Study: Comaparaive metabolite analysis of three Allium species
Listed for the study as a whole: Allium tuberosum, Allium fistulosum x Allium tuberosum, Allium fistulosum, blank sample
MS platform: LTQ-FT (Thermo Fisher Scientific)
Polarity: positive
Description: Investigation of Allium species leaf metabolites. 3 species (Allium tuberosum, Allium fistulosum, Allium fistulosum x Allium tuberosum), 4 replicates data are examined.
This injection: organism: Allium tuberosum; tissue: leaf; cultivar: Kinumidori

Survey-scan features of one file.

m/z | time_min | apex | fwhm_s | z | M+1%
1137.007 | 43.91 | 5.7e4 | 41 | - | -
376.032 | 43.91 | 4.0e4 | 14 | - | -
391.110 | 43.94 | 6.8e4 | 5 | - | -
1132.744 | 43.94 | 5.5e4 | 241 | - | -
555.183 | 43.94 | 1.4e4 | 73 | - | -
480.158 | 43.97 | 5.7e4 | 166 | - | -
779.544 | 43.97 | 1.7e4 | 35 | - | -
1137.305 | 43.97 | 1.7e4 | 14 | - | -
311.995 | 43.97 | 1.5e4 | 42 | - | -
541.282 | 44.00 | 4.3e4 | 44 | - | -
625.277 | 44.00 | 2.0e4 | 7 | - | -
540.622 | 44.03 | 1.4e4 | 14 | - | -
591.489 | 44.03 | 1.3e4 | 24 | - | -
389.099 | 44.03 | 1.2e4 | 105 | - | -
391.109 | 44.05 | 7.3e4 | 12 | - | -
376.031 | 44.08 | 3.8e4 | 9 | - | -
612.291 | 44.08 | 1.3e4 | 24 | - | -
643.211 | 44.14 | 1.5e4 | 26 | - | -
717.529 | 44.14 | 1.3e4 | 31 | - | -
1133.708 | 44.17 | 1.3e4 | 50 | - | -
810.882 | 44.20 | 2.9e4 | 52 | - | -
380.026 | 44.23 | 1.4e4 | 16 | - | -
465.128 | 44.26 | 7.4e4 | 115 | - | -
741.528 | 44.26 | 3.9e4 | 253 | 1 | 18
1102.669 | 44.26 | 1.4e4 | 70 | - | -
625.277 | 44.26 | 1.3e4 | 19 | - | -
239.212 | 44.26 | 1.3e4 | 31 | - | -
485.767 | 44.35 | 2.3e4 | 33 | - | -
668.177 | 44.35 | 1.8e4 | 33 | - | -
541.616 | 44.35 | 1.6e4 | 7 | - | -
224.012 | 44.37 | 1.9e4 | 14 | - | -
628.185 | 44.37 | 1.2e4 | 37 | - | -
537.142 | 44.40 | 2.6e4 | 31 | - | -
371.156 | 44.40 | 1.4e4 | 48 | - | -
480.150 | 44.40 | 1.2e4 | 19 | - | -
740.524 | 44.46 | 6.9e4 | 336 | - | -
469.355 | 44.46 | 6.6e4 | 100 | - | -
758.554 | 44.46 | 2.6e4 | 64 | - | -
482.155 | 44.46 | 1.7e4 | 28 | - | -
488.447 | 44.46 | 1.6e4 | 119 | - | -
714.509 | 44.52 | 6.6e4 | 173 | - | -
389.119 | 44.52 | 4.0e4 | 7 | - | -
378.029 | 44.52 | 3.5e4 | 57 | - | -
537.142 | 44.52 | 3.0e4 | 46 | - | -
297.137 | 44.52 | 1.6e4 | 63 | - | -
810.437 | 44.58 | 4.4e4 | 89 | - | -
610.296 | 44.61 | 4.0e4 | 119 | - | -
309.998 | 44.61 | 3.2e4 | 40 | - | -
224.012 | 44.61 | 2.1e4 | 34 | - | -
818.416 | 44.61 | 2.0e4 | 12 | - | -
142.098 | 44.61 | 1.3e4 | 82 | - | -
1123.722 | 44.64 | 1.4e4 | 37 | - | -
541.283 | 44.66 | 4.1e4 | 64 | - | -
715.512 | 44.66 | 3.1e4 | 125 | - | -
753.537 | 44.66 | 3.1e4 | 35 | - | -
730.540 | 44.66 | 2.2e4 | 51 | - | -
541.617 | 44.66 | 1.7e4 | 26 | - | -
1139.693 | 44.66 | 1.3e4 | 19 | - | -
380.025 | 44.69 | 1.4e4 | 17 | - | -
686.189 | 44.72 | 1.7e4 | 57 | - | -
717.528 | 44.72 | 1.2e4 | 26 | - | -
266.233 | 44.75 | 2.2e4 | 36 | - | -
555.183 | 44.75 | 1.3e4 | 17 | - | -
702.201 | 44.75 | 1.2e4 | 26 | - | -
811.406 | 44.78 | 3.9e4 | 15 | - | -
810.886 | 44.78 | 2.6e4 | 15 | - | -
758.544 | 44.78 | 1.7e4 | 35 | - | -
519.132 | 44.78 | 1.6e4 | 34 | - | -
758.588 | 44.78 | 1.6e4 | 24 | - | -
392.109 | 44.78 | 1.4e4 | 130 | - | -
617.515 | 44.81 | 1.8e4 | 45 | - | -
669.175 | 44.81 | 1.3e4 | 39 | - | -
465.128 | 44.83 | 7.5e4 | 19 | - | -
660.425 | 44.83 | 4.0e4 | 9 | - | -
744.557 | 44.83 | 1.5e4 | 14 | - | -
391.285 | 44.83 | 1.3e4 | 48 | - | -
609.240 | 44.86 | 2.2e4 | 57 | - | -
540.622 | 44.86 | 1.5e4 | 57 | - | -
756.540 | 44.86 | 1.2e4 | 19 | - | -
634.410 | 44.89 | 4.3e4 | 10 | - | -
609.313 | 44.89 | 2.1e4 | 33 | - | -
811.382 | 44.95 | 1.4e4 | 83 | - | -
480.151 | 44.95 | 1.3e4 | 27 | - | -
382.030 | 44.98 | 3.2e4 | 104 | - | -
280.249 | 44.98 | 2.0e4 | 45 | - | -
1269.222 | 44.98 | 1.3e4 | 16 | - | -
389.117 | 45.01 | 4.5e4 | 9 | - | -
376.032 | 45.04 | 4.8e4 | 27 | - | -
378.029 | 45.04 | 3.6e4 | 26 | - | -
812.422 | 45.04 | 2.0e4 | 31 | - | -
941.623 | 45.04 | 1.4e4 | 37 | - | -
391.109 | 45.07 | 7.9e4 | 22 | - | -
477.280 | 45.07 | 4.5e4 | 38 | - | -
249.206 | 45.07 | 3.3e4 | 134 | - | -
554.186 | 45.07 | 1.3e4 | 31 | - | -
757.560 | 45.09 | 3.2e4 | 121 | - | -
376.026 | 45.09 | 1.4e4 | 34 | - | -
463.125 | 45.12 | 4.5e4 | 65 | - | -
1253.538 | 45.12 | 1.9e4 | 22 | - | -
779.569 | 45.12 | 1.6e4 | 33 | - | -
